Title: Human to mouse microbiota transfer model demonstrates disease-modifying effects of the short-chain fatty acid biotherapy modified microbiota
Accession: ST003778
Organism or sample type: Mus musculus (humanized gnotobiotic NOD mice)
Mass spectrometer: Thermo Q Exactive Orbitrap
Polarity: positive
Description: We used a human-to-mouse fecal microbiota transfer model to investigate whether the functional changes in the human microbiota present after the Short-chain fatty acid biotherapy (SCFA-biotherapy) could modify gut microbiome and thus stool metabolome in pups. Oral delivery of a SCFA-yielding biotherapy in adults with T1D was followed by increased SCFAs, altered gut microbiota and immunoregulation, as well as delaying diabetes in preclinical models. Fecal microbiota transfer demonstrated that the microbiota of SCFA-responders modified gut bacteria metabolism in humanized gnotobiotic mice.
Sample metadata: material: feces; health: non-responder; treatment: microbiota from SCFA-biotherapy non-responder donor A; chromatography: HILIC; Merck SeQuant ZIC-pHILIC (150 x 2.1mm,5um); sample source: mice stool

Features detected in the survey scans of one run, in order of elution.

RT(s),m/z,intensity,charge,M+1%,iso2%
173,141.114,1.2e6,-,-,-
185,884.545,9.9e5,1,55,-
187,594.512,1.9e6,-,-,-
188,575.468,1.1e6,-,-,-
189,592.496,2.4e6,1,49,-
189,577.483,1.8e6,-,-,-
189,624.485,1.3e6,-,-,-
191,612.522,3.0e6,1,38,-
191,570.481,2.3e6,-,-,-
191,595.493,2.0e6,-,-,-
191,739.501,1.5e6,-,-,-
191,611.186,1.5e6,-,-,-
192,636.558,2.2e6,1,51,-
192,538.166,1.2e6,1,47,-
193,536.167,3.6e6,-,-,-
193,608.467,2.6e6,1,61,-
193,663.454,2.5e6,1,56,-
193,610.185,2.3e6,-,-,-
193,537.168,2.1e6,-,-,-
193,610.507,2.0e6,-,-,-
193,632.528,1.8e6,1,44,-
193,586.509,1.2e6,-,-,-
193,612.184,1.2e6,1,47,-
193,740.514,1.1e6,1,61,35
194,634.542,3.6e6,1,44,-
196,480.406,1.7e6,1,37,-
196,961.559,1.6e6,-,-,-
197,602.500,1.8e6,-,-,-
198,978.568,1.5e6,-,-,-
198,165.091,1.4e6,-,-,-
198,593.278,1.2e6,-,-,-
198,759.574,1.1e6,-,-,-
198,460.416,1.1e6,-,-,-
198,425.378,1.1e6,-,-,-
199,611.502,1.2e6,-,-,-
199,958.647,1.0e6,-,-,-
199,411.363,2.3e6,-,-,-
199,449.364,1.1e6,-,-,-
200,495.309,3.4e6,1,28,-
200,459.348,2.5e6,-,-,-
200,977.553,1.8e6,-,-,-
200,383.332,1.7e6,1,27,-
200,626.500,1.7e6,-,-,-
200,447.348,1.5e6,1,35,-
200,758.570,1.5e6,-,-,-
200,413.343,1.4e6,-,-,-
200,447.382,1.3e6,1,46,-
200,391.285,1.2e6,-,-,-
200,585.474,1.2e6,-,-,-
200,346.276,1.1e6,-,-,-
200,585.420,1.1e6,-,-,-
200,487.306,1.0e6,-,-,-
201,463.379,5.1e6,1,40,-
201,427.358,4.3e6,1,35,-
201,403.285,2.9e6,1,21,-
201,431.353,2.7e6,-,-,-
201,422.328,2.7e6,-,-,-
201,419.243,1.8e6,-,-,-
201,782.571,1.7e6,-,-,-
201,573.402,1.6e6,-,-,-
201,399.363,1.5e6,-,-,-
201,760.584,1.4e6,-,-,-
201,628.515,1.4e6,-,-,-
201,151.076,1.4e6,-,-,-
201,738.603,1.4e6,-,-,-
201,664.495,1.0e6,-,-,-
202,736.590,5.0e6,-,-,-
202,466.390,3.6e6,1,34,-
202,413.378,3.1e6,1,41,-
202,385.348,2.5e6,-,-,-
202,396.312,2.2e6,1,38,-
202,375.330,1.8e6,-,-,-
202,415.358,1.8e6,-,-,-
202,511.305,1.8e6,1,34,-
202,423.329,1.4e6,-,-,-
202,379.239,1.2e6,-,-,-
202,445.334,1.0e6,-,-,-
203,264.241,2.2e6,-,-,-
203,401.342,1.7e6,-,-,-
203,401.269,1.2e6,-,-,-
203,452.374,1.2e6,-,-,-
203,497.325,1.2e6,-,-,-
204,535.272,3.7e6,1,40,-
204,732.561,2.5e6,-,-,-
204,425.343,1.1e6,-,-,-
204,338.342,1.1e6,-,-,-
204,493.294,1.1e6,-,-,-
205,327.233,4.2e6,-,-,-
205,733.573,2.2e6,-,-,-
205,485.288,2.1e6,-,-,-
205,460.347,1.5e6,-,-,-
205,467.277,1.2e6,-,-,-
205,365.269,9.9e5,-,-,-
206,394.292,4.2e6,-,-,-
206,421.316,4.2e6,-,-,-
206,362.270,3.0e6,-,-,-
206,737.594,2.2e6,-,-,-
206,455.279,1.9e6,-,-,-
206,375.252,1.7e6,-,-,-
206,471.273,1.5e6,-,-,-
